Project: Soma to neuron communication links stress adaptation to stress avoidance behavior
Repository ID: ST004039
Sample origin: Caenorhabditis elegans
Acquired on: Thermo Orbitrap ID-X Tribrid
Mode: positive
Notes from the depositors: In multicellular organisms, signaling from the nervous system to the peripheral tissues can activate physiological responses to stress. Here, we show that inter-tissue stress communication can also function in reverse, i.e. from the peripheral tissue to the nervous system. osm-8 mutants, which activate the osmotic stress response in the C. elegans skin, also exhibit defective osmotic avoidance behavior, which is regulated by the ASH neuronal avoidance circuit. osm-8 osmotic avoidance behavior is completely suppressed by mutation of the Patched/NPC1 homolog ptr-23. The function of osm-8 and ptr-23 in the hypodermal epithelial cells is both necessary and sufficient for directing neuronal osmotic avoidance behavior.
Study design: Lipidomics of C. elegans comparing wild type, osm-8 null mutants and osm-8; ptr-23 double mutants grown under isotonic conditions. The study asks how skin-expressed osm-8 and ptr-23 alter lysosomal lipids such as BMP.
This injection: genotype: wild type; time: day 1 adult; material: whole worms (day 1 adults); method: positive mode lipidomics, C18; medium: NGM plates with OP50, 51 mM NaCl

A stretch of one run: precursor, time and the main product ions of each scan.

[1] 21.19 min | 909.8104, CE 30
   mass/charge           Int.
-----------------------------
       102.128          100.0
       339.289           36.1
       623.509           36.8
       624.510           63.2

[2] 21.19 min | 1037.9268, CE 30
   mass/charge           Int.
-----------------------------
       148.614           89.7
       189.514           91.3
       231.876          100.0

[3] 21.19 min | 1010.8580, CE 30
   mass/charge           Int.
-----------------------------
       106.040          100.0
       128.929           94.3
       141.133           94.1
       174.160           97.0
       199.764           96.3
       629.147           90.3
       727.023           92.8
       782.800           88.2
       868.917           99.8
       971.337           95.8

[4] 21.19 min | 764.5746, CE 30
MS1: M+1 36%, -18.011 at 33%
   mass/charge           Int.
-----------------------------
       102.127          100.0
       103.131           11.7
       225.951           11.4
       239.043           10.0

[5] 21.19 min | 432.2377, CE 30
   mass/charge           Int.
-----------------------------
        52.932           92.0
        57.586           95.3
        70.643           93.9
        75.143           93.5
       150.363           95.2
       380.491          100.0
       391.027           97.3

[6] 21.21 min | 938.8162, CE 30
   mass/charge           Int.
-----------------------------
       509.600          100.0

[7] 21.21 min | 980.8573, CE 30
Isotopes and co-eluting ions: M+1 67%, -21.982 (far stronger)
   mass/charge           Int.
-----------------------------
       257.734           92.4
       308.374           95.2
       373.972          100.0
       426.269           87.8

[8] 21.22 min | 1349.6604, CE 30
   mass/charge           Int.
-----------------------------
       408.318           90.1
       418.599           88.3
       913.096          100.0

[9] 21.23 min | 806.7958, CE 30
   mass/charge           Int.
-----------------------------
       177.974           59.2
       184.074          100.0
       210.074           64.4
       286.696           68.1
       414.851           59.7
       558.589           69.1

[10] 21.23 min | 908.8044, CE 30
   mass/charge           Int.
-----------------------------
       191.086           77.3
       293.708           77.6
       534.800           71.3
       564.742           72.2
       590.525          100.0
       626.533           99.2
       641.364           74.6

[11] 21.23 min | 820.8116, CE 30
   mass/charge           Int.
-----------------------------
        86.748          100.0
        98.185           94.4
       127.804           89.9
       128.964           93.1
       169.566           98.2
       184.072           95.1

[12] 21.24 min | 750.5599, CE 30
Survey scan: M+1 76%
   mass/charge           Int.
-----------------------------
        88.112          100.0
       287.507           13.8
       339.089           14.6
       387.531           15.2
       389.048           15.6
